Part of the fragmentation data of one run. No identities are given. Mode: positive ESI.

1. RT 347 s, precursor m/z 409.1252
strong [> 40 %]: 407.1362, 261.1209, 211.0907, 133.0978, 389.0969, 229.1203, 291.1618, 371.1270, 277.2143, 323.1647, 147.0585, 135.1210, 251.1490, 407.2628 | medium [10–40 %]: 407.2341, 301.2073, 375.2566, 391.2563, 267.1116, 214.1203, 281.2141, 313.2937, 269.1291, 363.2125, 173.8326, 304.7185, 352.6548, 163.1479, 345.2741

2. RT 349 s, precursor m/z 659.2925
strong [> 40 %]: 345.1781 | medium [10–40 %]: 337.1031, 346.1819 | weak [≤ 10 %]: 345.1068, 347.2030, 338.1103, 289.1029, 337.0388, 347.1730

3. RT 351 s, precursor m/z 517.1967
strong [> 40 %]: 233.0797 | medium [10–40 %]: 149.0587, 193.0871, 234.0906, 145.0071, 175.1036, 233.0217, 163.1364 | weak [≤ 10 %]: 307.1034, 515.3109, 515.2772, 261.0526, 515.2458, 115.1157, 282.1381, 245.1434, 477.2188, 337.0780, 171.1211, 175.0441, 235.1119, 433.2390, 174.9707, 234.1543, 209.0459, 237.0997, 277.1479, 307.1602, 452.2431, 483.2185, 515.1626, 181.1175, 261.1129, 309.0919, 341.1963, 479.2963

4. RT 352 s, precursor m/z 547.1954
strong [> 40 %]: 337.0995 | medium [10–40 %]: 338.1070, 233.0705 | weak [≤ 10 %]: 261.1154, 545.3364, 339.1214, 307.2605, 307.2159, 337.0050, 89.0575, 233.1088, 214.1259, 338.2475, 272.2036, 205.1205, 143.0672, 337.1745, 187.1539, 227.0846, 229.1177, 231.1066, 389.2173, 409.2388, 207.9017, 355.3072, 233.0126, 397.2509, 243.0142, 412.2336, 545.1667, 149.0609, 459.1036, 246.1437, 467.2734, 210.0768, 133.0638

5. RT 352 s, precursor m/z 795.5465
strong [> 40 %]: 795.5405 | weak [≤ 10 %]: 337.1068, 387.2195, 243.1355, 478.2857, 481.2453, 81.0263, 266.0886, 131.0859, 190.0504, 229.1681, 313.2074, 477.2370, 228.1375, 163.0466, 168.1138, 147.1181, 183.1170, 234.1577, 469.9261, 471.2288, 703.4614, 337.0756, 557.1804, 638.5464, 197.1068, 700.4430, 231.0661, 245.1355, 377.2193, 451.1341, 147.0955, 480.3072, 317.1945, 456.2487, 315.1227

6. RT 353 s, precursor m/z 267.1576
strong [> 40 %]: 267.1543 | medium [10–40 %]: 79.0529, 107.0834, 151.0744, 97.0898, 121.1055, 251.1893, 249.1855, 233.1922, 203.1433, 206.1626, 191.0978, 181.0919, 159.1074, 249.1348, 95.0832 | weak [≤ 10 %]: 249.2240, 141.0883, 221.1802, 206.8610, 169.1201

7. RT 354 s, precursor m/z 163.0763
strong [> 40 %]: 163.0752 | medium [10–40 %]: 105.0334

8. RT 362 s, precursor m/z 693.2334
strong [> 40 %]: 337.1096, 379.1129 | medium [10–40 %]: 377.2223, 133.0838, 691.4654, 337.2027, 503.3080, 147.0867, 379.2436, 155.0644, 369.1723, 337.0398, 379.1539, 89.0613, 305.2972, 338.1036, 105.0660, 211.1278, 289.1815, 365.1047, 495.2498, 484.2599, 196.0716, 376.2322, 423.1619, 351.1090, 460.6856, 307.1664, 319.1781, 258.1219, 381.1283, 219.0859, 429.1453, 483.2668, 135.0813, 452.2048

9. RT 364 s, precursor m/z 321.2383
strong [> 40 %]: 321.2383 | medium [10–40 %]: 161.1356, 305.2678, 197.1492, 276.2526 | weak [≤ 10 %]: 218.1322, 319.1847, 175.1437, 263.2492, 303.2168, 263.2257, 282.1801, 97.0899, 111.1171, 248.0975

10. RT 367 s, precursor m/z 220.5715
strong [> 40 %]: 163.0755, 105.0340 | medium [10–40 %]: 164.0888, 163.0439, 211.9823, 200.9814 | weak [≤ 10 %]: 219.0326

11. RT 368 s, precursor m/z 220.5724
strong [> 40 %]: 163.0728, 105.0355, 105.0140 | medium [10–40 %]: 197.0250, 106.0343, 215.0243, 164.0769, 93.0525

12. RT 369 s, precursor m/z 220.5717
strong [> 40 %]: 163.0720 | medium [10–40 %]: 105.0356, 105.0169 | weak [≤ 10 %]: 164.0790, 164.0558, 196.9365, 178.9993, 215.0232, 200.9742

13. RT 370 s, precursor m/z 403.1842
strong [> 40 %]: 163.0734 | medium [10–40 %]: 164.0773, 105.0323

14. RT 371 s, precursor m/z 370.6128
strong [> 40 %]: 163.0743, 368.1161 | medium [10–40 %]: 209.1073, 249.1773, 139.1395, 267.1256, 281.2585, 245.2309, 237.2150, 341.2850, 353.2965, 355.3206, 248.9845, 264.1433, 285.1079, 336.2146, 319.3001, 354.3438, 336.3340, 353.2691, 147.0105 | weak [≤ 10 %]: 354.3144, 257.0356, 163.8756, 163.1514, 351.2480

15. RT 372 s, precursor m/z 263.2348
strong [> 40 %]: 263.2328 | medium [10–40 %]: 245.2312 | weak [≤ 10 %]: 161.1322, 245.2088, 175.1442, 95.0831, 183.1304, 109.1011, 260.1237, 195.1812, 223.0944, 219.2122, 133.1015, 127.1001, 257.1139, 81.0715, 171.0600, 246.2225, 235.0860, 179.1678, 203.1542, 141.1238, 240.9783, 189.1697, 151.1454, 221.1780

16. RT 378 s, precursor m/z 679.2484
strong [> 40 %]: 365.1342, 337.1021 | medium [10–40 %]: 366.1383, 338.1089 | weak [≤ 10 %]: 177.1148, 518.3957

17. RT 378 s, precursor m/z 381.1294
strong [> 40 %]: 261.0998, 363.3097 | medium [10–40 %]: 262.1224, 325.1576, 341.1619, 209.0699, 313.0848, 262.0478, 95.0904, 199.0446, 177.1141, 297.2347, 287.1920, 262.0852, 315.1462, 372.1335, 195.1360 | weak [≤ 10 %]: 141.0679, 170.9412, 364.3150, 261.1506, 260.0420, 252.1661, 359.2116, 169.0021, 342.1864, 379.2863, 379.1400, 281.1265, 379.1852, 379.2241, 261.7679, 223.1448, 262.7480, 368.2310, 259.3091

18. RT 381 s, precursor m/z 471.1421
strong [> 40 %]: 471.1450 | medium [10–40 %]: 261.1054, 469.3188, 121.0676, 469.3575, 189.1112, 221.1390 | weak [≤ 10 %]: 175.1033, 235.2296, 91.0520, 469.1989, 149.0830, 372.2111, 234.1542, 285.1611, 195.1096, 265.2087, 262.1235, 134.0746, 213.1066, 233.0669, 327.1902, 150.0620, 231.1789, 452.2228, 103.0504, 267.0661, 353.1422, 111.1206, 149.0649, 261.1728, 409.2046, 137.0871, 171.0988, 308.2618, 354.2240

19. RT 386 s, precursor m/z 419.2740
strong [> 40 %]: 419.2738 | weak [≤ 10 %]: 239.1500, 197.0057, 85.0942, 417.2261, 357.2318, 301.0775, 153.1721, 195.0516, 177.0917, 277.0966, 163.0645, 271.1373, 261.0901, 95.0479, 105.0332, 142.0580, 103.0370, 334.1470, 394.1911, 240.1225, 271.0867, 301.2616, 211.0812, 375.2438, 401.2054, 130.0725, 233.0636, 235.1868, 293.1483, 417.2916, 171.0691, 265.2245, 223.0530

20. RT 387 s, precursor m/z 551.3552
strong [> 40 %]: 551.3549 | medium [10–40 %]: 133.0845 | weak [≤ 10 %]: 549.3267, 177.1086, 338.1166, 371.2219, 215.0792, 549.3752, 465.2469, 157.0800, 185.1319, 189.0592, 503.3030, 227.2394, 545.3890, 183.1771, 221.1393, 223.1002, 194.0852, 376.2726, 423.1729, 265.1320, 287.1206, 292.2750, 253.1533, 435.2254, 265.1553, 271.1996, 371.1746, 209.1173, 272.2671, 549.4351, 87.0414, 463.2463, 193.0820, 334.2036

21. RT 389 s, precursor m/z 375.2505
strong [> 40 %]: 195.1225, 149.0596, 373.2077, 218.0664, 149.0377 | medium [10–40 %]: 175.0996, 220.0127, 196.0916, 209.0512, 320.3156, 333.0688, 177.0626, 113.1214, 185.0812, 291.1667, 309.2710, 253.2217, 199.1180, 373.0580, 151.0665, 327.2281, 331.2686, 339.3391, 335.1933, 371.1813, 237.2217, 353.2089, 109.9054, 233.0599, 372.2047, 268.2718, 179.0371 | weak [≤ 10 %]: 235.9256

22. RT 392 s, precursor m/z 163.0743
strong [> 40 %]: 163.0742, 105.0323

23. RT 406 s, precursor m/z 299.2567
strong [> 40 %]: 263.2371, 299.2526, 281.2480, 245.2254, 111.1180 | medium [10–40 %]: 97.1017, 95.0902, 161.1350, 165.1228, 246.2218, 125.0971, 235.2449, 125.1307, 175.1452, 219.2095, 185.1520, 121.1037, 163.1471, 109.1009, 139.1492, 264.2469, 181.1692, 225.1860, 253.2541, 123.1114, 245.1775, 217.1832, 179.1371, 155.1455, 137.0952, 119.0821, 197.1514, 98.0999, 181.2015 | weak [≤ 10 %]: 167.0821, 162.1255

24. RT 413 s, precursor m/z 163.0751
strong [> 40 %]: 163.0776, 105.0339 | weak [≤ 10 %]: 92.9875

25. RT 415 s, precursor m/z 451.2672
strong [> 40 %]: 451.2644 | weak [≤ 10 %]: 449.2744, 131.0342, 395.1934, 449.3309, 187.1059, 433.3050, 327.1765, 436.3693, 149.1374, 435.3514, 97.1046, 377.0722, 394.3252, 123.0716, 360.2798, 261.2276, 435.2979, 165.1643, 209.0677, 387.3111, 417.2545, 321.2210, 243.1608, 296.0843, 333.1481, 336.2267, 279.2254, 85.0323, 222.1424, 401.2164, 171.1175, 184.1810, 247.0488, 433.2759, 413.2610

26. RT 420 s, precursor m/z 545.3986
strong [> 40 %]: 545.3942 | medium [10–40 %]: 337.1010 | weak [≤ 10 %]: 233.0699, 338.0938, 337.0510, 235.0631, 299.2487, 249.1403, 325.1895, 279.1266, 483.3320, 509.3303, 338.0492, 140.9659, 331.1368, 126.1031, 261.1049, 525.3781, 543.3006, 213.1580, 543.3420, 157.0592, 200.1270, 482.3341, 202.9669, 450.2418, 543.1572, 187.1348, 252.7994, 466.3200, 189.1589, 225.1672, 318.9105, 484.3216, 111.0672, 488.2777

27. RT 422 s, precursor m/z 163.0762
strong [> 40 %]: 163.0727 | medium [10–40 %]: 105.0319, 155.8650 | weak [≤ 10 %]: 106.0294

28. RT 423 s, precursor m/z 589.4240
strong [> 40 %]: 589.4260 | medium [10–40 %]: 409.3480 | weak [≤ 10 %]: 410.3576, 587.3173, 337.1053, 364.2630, 199.1376, 378.2005, 259.1107, 327.2360, 296.2203, 109.0991, 231.1297, 261.1017, 430.3769, 261.0862, 195.1810, 227.1765, 97.1007, 201.1614, 341.2830, 409.2408, 544.4125, 555.4400, 258.7648, 269.1172, 337.0559, 365.1455, 586.4791, 287.2652, 317.2065, 245.1291, 161.1274, 262.1101, 265.0764, 340.2635

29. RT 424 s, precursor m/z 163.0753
strong [> 40 %]: 163.0775, 105.0304 | medium [10–40 %]: 119.2676 | weak [≤ 10 %]: 143.4482

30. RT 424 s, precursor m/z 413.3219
strong [> 40 %]: 413.3159 | medium [10–40 %]: 411.3631 | weak [≤ 10 %]: 231.1759, 153.0971, 393.3535, 177.1524, 279.2328, 95.0494, 169.1027, 159.1163, 251.2219, 255.1290, 368.3335, 275.2430, 396.3023, 161.0916, 351.3078, 411.2483, 235.2432, 95.0863, 179.1170, 167.0889, 353.3115, 112.1095, 385.3432, 189.1300, 247.1634, 195.1109, 239.1786, 233.0822, 239.0984, 256.1879, 299.2533, 367.2689, 329.3281, 209.0620

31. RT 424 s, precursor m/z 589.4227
strong [> 40 %]: 589.4237 | weak [≤ 10 %]: 365.1411, 355.2363, 186.0605, 261.1837, 175.0861, 187.1099, 276.1409, 329.2177, 123.1098, 327.1639, 118.0843, 195.0675, 205.0814, 473.2144, 517.3371, 277.1926, 321.3181, 311.8836, 311.2641, 427.3474, 369.2307, 393.2585, 514.3830, 275.1065, 415.3553, 469.0396, 366.8077, 369.2011, 285.2160, 393.3424, 163.0629, 378.3163, 587.7147, 193.1070, 291.2253

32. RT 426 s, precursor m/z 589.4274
strong [> 40 %]: 589.4282 | weak [≤ 10 %]: 224.1487, 179.0693, 207.1013, 177.1106, 586.4278, 144.0705, 276.1518, 337.1067, 178.1074, 171.0740, 296.0836, 279.1557, 125.0712, 292.2415, 320.2107, 459.1927, 399.3307, 523.4244, 324.2836, 383.2887, 493.3521, 569.3333, 155.1036, 265.1467, 271.2093, 237.1665, 275.2282, 379.2296, 531.3453, 551.3383, 355.2540, 551.4531, 345.1870, 363.1357, 505.3526

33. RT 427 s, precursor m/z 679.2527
strong [> 40 %]: 365.1341, 337.1034 | medium [10–40 %]: 677.4730, 366.1380 | weak [≤ 10 %]: 338.1064, 677.2260, 291.1902, 251.1145, 457.1246, 677.3601, 367.1498, 366.0694, 337.0192

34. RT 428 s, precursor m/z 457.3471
strong [> 40 %]: 457.3474 | medium [10–40 %]: 325.2873 | weak [≤ 10 %]: 245.2199, 326.2863, 183.1389, 437.3263, 439.3296, 455.3495, 93.0702, 244.2202, 438.2980, 203.1660, 149.0286, 323.9826, 455.2433, 325.1814, 390.6636, 191.1577, 118.0539, 161.1286, 289.2510, 327.2897, 179.1582, 299.2344, 159.1145, 235.1646, 428.3342, 323.1422, 410.3488, 109.0975, 203.1152, 249.1443, 190.1063, 190.1607, 205.0493, 207.1761

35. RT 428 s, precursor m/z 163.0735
strong [> 40 %]: 163.0731 | medium [10–40 %]: 106.0375, 105.0350, 105.0078

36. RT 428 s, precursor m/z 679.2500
strong [> 40 %]: 365.1304, 337.1002 | medium [10–40 %]: 366.1339, 677.4737, 338.1033 | weak [≤ 10 %]: 337.0438, 367.1381, 677.4031, 333.2657, 339.1073, 339.0713, 165.1604, 677.2153

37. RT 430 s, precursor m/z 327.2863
strong [> 40 %]: 325.1942 | weak [≤ 10 %]: 325.2444, 167.1424, 325.2652, 221.1920, 237.1622, 232.0218, 111.1155, 281.2805, 135.1122, 165.1185, 186.1401, 149.1371, 324.7841, 95.0764, 151.1502, 270.1410, 207.1441, 98.1069, 303.2775, 225.1824, 291.2700, 263.2559, 307.2985, 273.2004

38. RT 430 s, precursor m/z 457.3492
strong [> 40 %]: 457.3457 | medium [10–40 %]: 439.3557, 325.2914, 455.3413 | weak [≤ 10 %]: 245.2324, 327.1325, 271.0796, 325.2574, 117.0674, 155.0849, 327.0941, 422.3665, 397.3472, 267.1700, 129.0543, 209.0814, 245.1252, 299.1835, 439.3248, 353.3087, 270.2141, 438.2346, 153.0786, 309.1320, 410.3190, 225.0685, 127.0725, 300.2425, 178.9874, 218.1332, 177.1637, 111.1230, 267.1160, 256.8837, 245.1668, 440.3736

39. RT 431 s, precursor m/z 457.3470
strong [> 40 %]: 245.1497 | medium [10–40 %]: 149.0636, 227.1472, 437.3168, 441.3112, 175.1178, 350.2275, 439.3512, 179.1819, 455.3282, 393.2920, 410.3451, 123.1155, 409.3501, 227.0904, 440.3318, 421.3329, 231.1426, 151.0693, 197.1346, 145.0616, 213.1542, 121.0895, 165.0856, 189.0863, 197.0810, 271.0740, 299.2397, 243.1340, 253.0681, 259.1332, 281.2260, 185.0860, 141.0855, 185.1282, 239.1842

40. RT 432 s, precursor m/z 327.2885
strong [> 40 %]: 325.1982 | medium [10–40 %]: 327.2885, 109.0995, 221.1880 | weak [≤ 10 %]: 325.2561, 325.0916, 310.1492, 325.2787, 83.0411, 247.2260, 273.2050, 197.1640, 325.1244, 233.1655, 95.0746, 165.1410, 155.9989, 252.1802, 250.2608, 281.3058, 163.0814, 235.1974, 269.1435, 293.1322, 291.2783, 307.2980, 203.1348, 309.2025, 110.1044, 291.2465, 273.2626, 205.1951

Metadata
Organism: Homo sapiens
MS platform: maXis
Sample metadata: clinical group: deceased; material: skin swab; extract: 80% methanol; treatment: decomposition of donor body outdoors; method: reverse phase C18, positive ESI, maXis II
Project: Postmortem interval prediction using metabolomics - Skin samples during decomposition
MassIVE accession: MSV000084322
